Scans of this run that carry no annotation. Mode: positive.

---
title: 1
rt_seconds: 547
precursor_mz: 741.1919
Mz: [239.096,281.050,299.059,300.062,341.016,355.066,356.069,359.029,415.033,429.087,430.090,503.105,504.110,505.099]
abundance: [232,428,1000,329,170,247,203,270,195,269,335,692,262,224]

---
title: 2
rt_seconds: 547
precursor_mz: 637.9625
Mz: [101.094,115.109,117.090,123.108,135.013,173.154,231.193,243.173,289.239,497.903,505.332,563.380,635.427,637.963]
abundance: [292,611,310,212,184,1000,591,261,177,175,203,173,190,867]

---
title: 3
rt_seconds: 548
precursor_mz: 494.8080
Mz: [98.984,101.056,209.127,228.131,229.209,248.805,274.793,299.249,318.793,379.259,465.793,471.787,473.100,489.809]
abundance: [307,374,268,428,339,275,415,323,1000,300,578,748,268,738]

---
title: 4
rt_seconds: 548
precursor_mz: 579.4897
Mz: [190.900,199.171,245.076,267.086,282.279,298.288,313.096,321.240,327.090,341.314,410.997,539.383,577.377,579.497]
abundance: [56,37,36,32,58,31,34,43,34,31,35,34,31,1000]

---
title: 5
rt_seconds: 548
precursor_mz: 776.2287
Mz: [223.067,227.201,285.009,355.073,367.192,371.096,382.042,389.106,429.079,445.131,503.105,504.097,693.997,773.567]
abundance: [531,358,779,1000,284,922,292,382,316,639,839,299,379,430]

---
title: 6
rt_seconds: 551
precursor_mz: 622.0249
Mz: [148.933,180.013,188.112,211.042,228.118,240.077,248.916,289.950,327.339,351.965,396.946,413.977,465.896,622.026]
abundance: [264,158,146,122,247,180,142,136,211,146,151,127,147,1000]

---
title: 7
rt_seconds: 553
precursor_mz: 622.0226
Mz: [101.094,203.119,212.143,226.105,227.931,228.119,262.198,289.053,291.955,310.025,352.927,475.998,620.287,622.032]
abundance: [197,170,205,157,174,271,236,159,209,199,164,174,203,1000]

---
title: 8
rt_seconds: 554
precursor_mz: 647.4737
Mz: [101.094,115.072,115.112,117.087,157.133,159.135,173.153,174.161,175.132,233.175,234.172,291.213,349.261,407.296]
abundance: [151,99,562,1000,108,104,890,210,528,463,92,290,90,125]

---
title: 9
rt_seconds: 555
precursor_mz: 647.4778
Mz: [101.096,115.074,115.110,117.089,173.152,175.132,231.199,233.174,234.176,289.202,291.214,349.254,407.299,465.342]
abundance: [141,93,530,511,1000,562,117,420,123,116,279,159,89,103]

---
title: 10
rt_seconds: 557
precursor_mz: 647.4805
Mz: [115.072,115.110,117.090,173.151,174.158,175.106,175.132,231.191,232.195,233.171,291.214,349.257,407.305,645.469]
abundance: [70,386,1000,540,54,57,294,224,64,264,109,155,46,48]

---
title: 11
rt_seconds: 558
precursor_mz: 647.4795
Mz: [97.097,115.075,115.110,116.113,117.092,135.102,173.151,175.129,176.136,231.196,233.173,291.220,349.255,408.304]
abundance: [108,86,1000,256,689,86,797,606,139,306,406,98,174,117]

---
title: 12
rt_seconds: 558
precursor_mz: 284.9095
Mz: [207.216,217.882,227.145,228.113,229.124,230.861,233.901,235.898,240.885,243.880,261.893,262.896,263.889,283.260]
abundance: [133,142,152,137,224,177,194,186,140,273,1000,175,148,224]

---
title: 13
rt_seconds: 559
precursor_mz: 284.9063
Mz: [100.037,116.972,125.093,205.107,213.896,221.007,227.196,228.117,230.862,243.885,245.880,261.891,263.891,279.971]
abundance: [201,298,207,251,307,301,219,229,282,687,263,1000,241,251]

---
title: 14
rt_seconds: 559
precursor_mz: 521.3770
Mz: [98.982,173.072,270.281,274.950,281.230,297.078,301.278,327.251,331.835,356.287,483.031,503.369,505.378,521.382]
abundance: [119,82,78,87,58,71,109,151,94,62,99,76,58,1000]

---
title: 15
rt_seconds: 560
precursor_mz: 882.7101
Mz: [117.087,145.120,217.176,234.175,289.237,290.242,361.285,362.297,433.356,649.518,721.582,865.694,866.679,882.717]
abundance: [98,1000,201,98,213,211,91,138,196,118,131,189,147,709]

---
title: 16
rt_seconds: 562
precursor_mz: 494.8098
Mz: [98.982,201.867,268.277,272.809,291.828,318.798,319.788,363.785,381.786,408.790,410.793,427.725,453.774,489.798]
abundance: [579,439,403,319,319,1000,352,810,304,674,300,304,674,861]

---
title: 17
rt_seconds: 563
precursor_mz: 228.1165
Mz: [123.099,127.062,138.966,141.125,141.994,151.129,168.181,182.963,185.992,188.977,200.978,209.101,211.125,228.116]
abundance: [228,193,220,198,182,298,140,110,290,228,218,255,185,1000]

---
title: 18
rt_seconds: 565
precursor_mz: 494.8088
Mz: [174.873,289.795,305.796,318.791,319.798,359.809,382.809,401.179,437.212,453.315,453.807,454.798,477.413,489.801]
abundance: [338,432,360,959,455,320,306,360,396,306,648,410,324,1000]

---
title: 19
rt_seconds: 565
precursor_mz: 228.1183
Mz: [94.065,141.975,141.993,163.936,169.939,186.981,200.971,209.146,214.011,228.120]
abundance: [122,32,70,72,74,86,131,42,44,1000]

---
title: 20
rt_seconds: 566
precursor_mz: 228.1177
Mz: [114.981,116.967,119.978,125.127,129.970,184.165,228.119]
abundance: [142,230,49,171,306,208,1000]

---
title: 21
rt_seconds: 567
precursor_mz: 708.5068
Mz: [173.150,307.105,327.077,383.137,439.198,440.209,495.266,551.318,552.332,607.387,608.388,663.464,664.475,708.511]
abundance: [322,225,328,640,420,295,870,852,432,485,353,507,238,1000]

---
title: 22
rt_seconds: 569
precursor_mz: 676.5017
Mz: [115.109,117.089,173.150,175.134,176.145,204.150,231.193,232.178,233.173,349.252,407.294,466.369,523.382,663.443]
abundance: [1000,952,488,576,99,121,260,91,609,188,158,119,106,147]

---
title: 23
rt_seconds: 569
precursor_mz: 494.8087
Mz: [124.085,190.868,224.894,255.125,274.803,274.827,318.788,363.784,452.056,453.787,464.782,469.807,471.787,489.801]
abundance: [277,255,271,298,316,359,1000,319,286,307,304,307,711,818]

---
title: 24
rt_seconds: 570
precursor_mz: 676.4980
Mz: [101.095,115.076,115.110,117.089,157.123,173.151,175.132,232.192,233.173,291.215,349.260,350.259,407.317,672.970]
abundance: [209,170,588,982,212,1000,898,159,449,354,284,195,191,145]

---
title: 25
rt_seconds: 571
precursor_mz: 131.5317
Mz: [97.951,111.014,112.020,121.964,122.963]
abundance: [448,540,620,1000,380]

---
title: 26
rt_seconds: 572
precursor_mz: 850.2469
Mz: [223.060,266.996,281.049,297.080,299.060,341.021,355.067,356.072,359.028,371.099,372.099,429.084,445.118,446.115]
abundance: [264,238,354,307,406,254,908,394,560,1000,371,305,708,309]

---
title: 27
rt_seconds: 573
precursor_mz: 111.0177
Mz: [110.063,111.019,111.054,111.074]
abundance: [346,346,1000,453]

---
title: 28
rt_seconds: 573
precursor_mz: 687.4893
Mz: [101.093,115.108,115.962,117.091,173.151,231.194,232.198,269.173,272.698,289.241,301.232,429.282,503.328,659.470]
abundance: [224,1000,219,300,568,458,230,235,228,291,291,244,253,244]

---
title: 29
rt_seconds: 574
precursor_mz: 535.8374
Mz: [274.795,282.278,289.790,318.791,363.783,381.807,408.786,453.795,471.793,472.807,487.810,489.806,507.825,512.825]
abundance: [192,625,215,639,406,206,482,188,238,177,225,1000,189,261]

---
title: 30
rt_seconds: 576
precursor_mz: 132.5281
Mz: [92.901,101.007,111.018,115.964,116.968,117.956,119.960,120.027,121.964,128.975]
abundance: [332,311,890,389,453,631,490,484,1000,100]

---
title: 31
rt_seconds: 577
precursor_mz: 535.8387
Mz: [177.005,282.275,283.272,316.800,318.786,363.784,381.804,408.785,426.783,453.780,471.792,489.805,491.888,512.828]
abundance: [227,901,223,215,466,550,196,314,251,339,942,1000,223,278]

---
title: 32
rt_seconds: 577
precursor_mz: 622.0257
Mz: [178.084,184.984,228.116,269.933,331.010,435.964,439.168,477.969,490.337,539.994,543.902,619.385,619.444,622.027]
abundance: [150,194,207,156,164,158,141,139,130,147,135,150,195,1000]

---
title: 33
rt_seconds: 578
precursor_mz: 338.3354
Mz: [97.062,98.101,162.947,166.124,221.225,224.235,261.888,268.219,276.981,279.123,293.126,298.132,321.304,338.339]
abundance: [324,356,234,252,194,356,255,166,299,166,245,216,198,1000]

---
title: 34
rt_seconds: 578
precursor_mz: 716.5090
Mz: [115.109,157.121,173.154,185.131,214.151,233.174,243.167,272.191,301.210,347.286,429.272,487.321,632.478,678.451]
abundance: [772,226,1000,195,267,416,209,396,205,317,230,240,282,240]

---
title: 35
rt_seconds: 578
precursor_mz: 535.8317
Mz: [273.793,274.797,281.290,282.278,283.275,318.793,319.797,381.781,408.792,426.796,453.782,471.792,489.806,490.816]
abundance: [176,316,470,628,191,280,186,211,584,183,542,197,1000,194]

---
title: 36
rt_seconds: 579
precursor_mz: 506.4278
Mz: [115.073,127.145,183.208,246.096,254.248,265.197,282.278,314.798,318.783,443.313,445.301,447.392,453.013,504.461]
abundance: [760,712,1000,784,920,600,904,752,720,696,640,592,584,688]

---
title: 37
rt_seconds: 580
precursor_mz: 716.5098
Mz: [115.110,117.089,173.151,174.155,175.129,231.196,233.172,234.173,243.179,272.194,272.700,359.752,369.254,714.566]
abundance: [483,269,1000,131,146,315,260,151,295,248,110,163,119,114]

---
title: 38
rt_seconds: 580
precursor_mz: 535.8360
Mz: [273.794,274.801,282.277,318.789,336.802,363.790,381.800,453.790,469.796,471.797,475.073,489.807,491.819,512.820]
abundance: [532,194,623,522,261,375,323,375,272,832,191,1000,194,233]

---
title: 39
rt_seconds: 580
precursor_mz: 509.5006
Mz: [214.808,254.253,255.247,272.274,281.296,282.278,289.785,299.302,310.316,335.248,423.015,447.385,490.400,509.504]
abundance: [275,755,288,347,426,1000,255,428,271,232,281,344,247,821]

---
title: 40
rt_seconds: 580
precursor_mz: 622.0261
Mz: [115.965,132.086,187.016,229.917,246.929,332.914,355.986,370.980,478.967,540.008,578.301,619.392,620.501,622.025]
abundance: [181,131,109,115,127,112,124,170,136,113,119,131,145,1000]

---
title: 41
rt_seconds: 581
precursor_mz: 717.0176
Mz: [115.109,117.089,159.137,173.151,174.156,175.132,185.134,214.152,231.195,243.172,250.201,301.220,347.276,429.281]
abundance: [1000,430,173,593,143,364,136,179,746,348,144,232,257,212]

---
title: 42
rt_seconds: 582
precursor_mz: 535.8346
Mz: [282.280,318.797,379.786,408.791,415.793,426.793,452.792,453.784,469.804,471.796,487.822,489.809,507.809,512.830]
abundance: [843,461,200,398,251,234,219,841,217,792,460,1000,291,251]

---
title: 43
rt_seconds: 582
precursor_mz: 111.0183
Mz: [88.000,97.008,109.016,111.016]
abundance: [675,1000,455,408]

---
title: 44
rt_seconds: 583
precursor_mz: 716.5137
Mz: [115.109,117.091,117.121,159.138,173.151,174.148,175.131,214.152,231.198,243.175,272.194,289.234,348.283,369.248]
abundance: [440,561,108,161,1000,107,170,475,230,168,239,107,133,164]

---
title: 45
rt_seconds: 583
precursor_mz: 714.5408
Mz: [81.031,115.110,117.088,173.150,175.129,214.152,231.195,232.187,233.176,243.168,289.231,347.274,503.348,617.430]
abundance: [206,1000,472,925,279,323,374,133,138,208,268,201,129,139]

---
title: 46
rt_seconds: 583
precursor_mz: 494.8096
Mz: [194.112,227.053,249.062,265.207,274.797,298.080,301.055,336.801,363.793,402.827,451.795,453.833,455.354,489.812]
abundance: [376,336,443,391,469,340,461,531,521,343,387,505,351,1000]

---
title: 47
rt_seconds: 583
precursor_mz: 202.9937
Mz: [115.958,117.950,126.097,133.975,134.959,143.972,146.968,161.965,179.032,179.975,180.956,183.963,187.167,198.971]
abundance: [321,299,384,288,273,244,151,723,284,1000,277,244,148,240]

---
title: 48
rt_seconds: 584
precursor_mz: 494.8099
Mz: [107.086,193.005,246.810,256.818,271.795,274.788,290.159,310.122,318.790,363.791,453.769,471.780,471.848,489.808]
abundance: [219,285,208,229,232,256,259,261,1000,264,243,355,232,896]

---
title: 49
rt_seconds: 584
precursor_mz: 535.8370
Mz: [259.809,274.805,282.273,318.791,319.786,363.791,381.800,408.792,415.798,444.807,453.790,471.800,489.803,513.820]
abundance: [234,416,1000,394,277,550,234,530,225,247,288,359,991,234]

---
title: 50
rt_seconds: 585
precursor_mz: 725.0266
Mz: [115.112,173.152,231.192,233.176,243.185,289.239,290.233,330.227,397.205,485.334,663.442,704.692,714.067,725.030]
abundance: [398,843,182,213,200,200,194,185,198,170,285,183,182,1000]

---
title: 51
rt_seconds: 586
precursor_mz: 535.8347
Mz: [274.800,282.281,316.799,318.785,336.799,363.788,379.786,408.789,453.792,469.815,471.798,472.797,487.809,489.804]
abundance: [358,593,217,655,213,512,267,533,588,243,790,197,288,1000]

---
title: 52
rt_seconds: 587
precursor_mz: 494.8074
Mz: [98.987,161.057,217.810,274.797,305.809,318.795,363.784,381.797,399.207,453.786,454.787,471.782,489.805,490.816]
abundance: [470,325,339,319,393,792,708,500,322,467,450,507,1000,426]

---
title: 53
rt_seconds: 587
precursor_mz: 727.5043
Mz: [117.092,121.039,173.150,173.182,214.149,267.901,279.243,289.236,619.455,650.470,680.458,725.025,725.528,727.508]
abundance: [43,32,57,31,32,31,34,41,32,43,34,103,71,1000]

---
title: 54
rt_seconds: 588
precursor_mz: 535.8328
Mz: [246.800,274.800,282.276,290.797,299.305,316.792,318.789,363.786,381.800,408.783,453.781,471.793,489.802,490.803]
abundance: [268,302,459,260,375,436,1000,339,251,390,284,290,850,249]

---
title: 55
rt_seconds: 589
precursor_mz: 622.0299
Mz: [117.088,232.913,247.053,289.943,338.328,358.001,407.054,447.303,449.861,475.997,532.852,561.120,578.931,622.028]
abundance: [342,158,171,208,154,143,149,160,128,125,180,171,188,1000]

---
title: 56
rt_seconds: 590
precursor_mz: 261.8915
Mz: [100.047,153.119,166.122,174.064,240.007,242.167]
abundance: [916,675,410,843,542,1000]

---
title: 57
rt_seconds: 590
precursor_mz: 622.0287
Mz: [218.920,228.968,287.944,289.937,299.029,333.938,423.899,427.953,470.957,540.008,541.005,545.857,619.391,622.025]
abundance: [193,176,172,196,222,188,261,174,167,164,242,172,169,1000]

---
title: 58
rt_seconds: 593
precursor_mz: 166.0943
Mz: [80.946,108.032,109.074,124.086,125.068,157.970,166.097]
abundance: [93,72,101,207,80,44,1000]

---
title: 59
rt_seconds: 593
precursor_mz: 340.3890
Mz: [141.979,153.048,255.764,257.135,257.884,263.242,280.067,303.302,338.340,340.386]
abundance: [159,23,23,98,129,120,253,84,421,1000]

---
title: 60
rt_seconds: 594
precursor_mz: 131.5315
Mz: [90.879,91.007,111.019,112.017,118.968,119.965,120.023,121.964,126.957]
abundance: [53,200,1000,187,97,130,290,587,26]

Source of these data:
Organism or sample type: Homo sapiens
Mass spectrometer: maXis
Preparation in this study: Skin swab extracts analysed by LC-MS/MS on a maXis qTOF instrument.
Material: skin swab extract
Study: skin swabs
Keywords: skin swabs, lesions
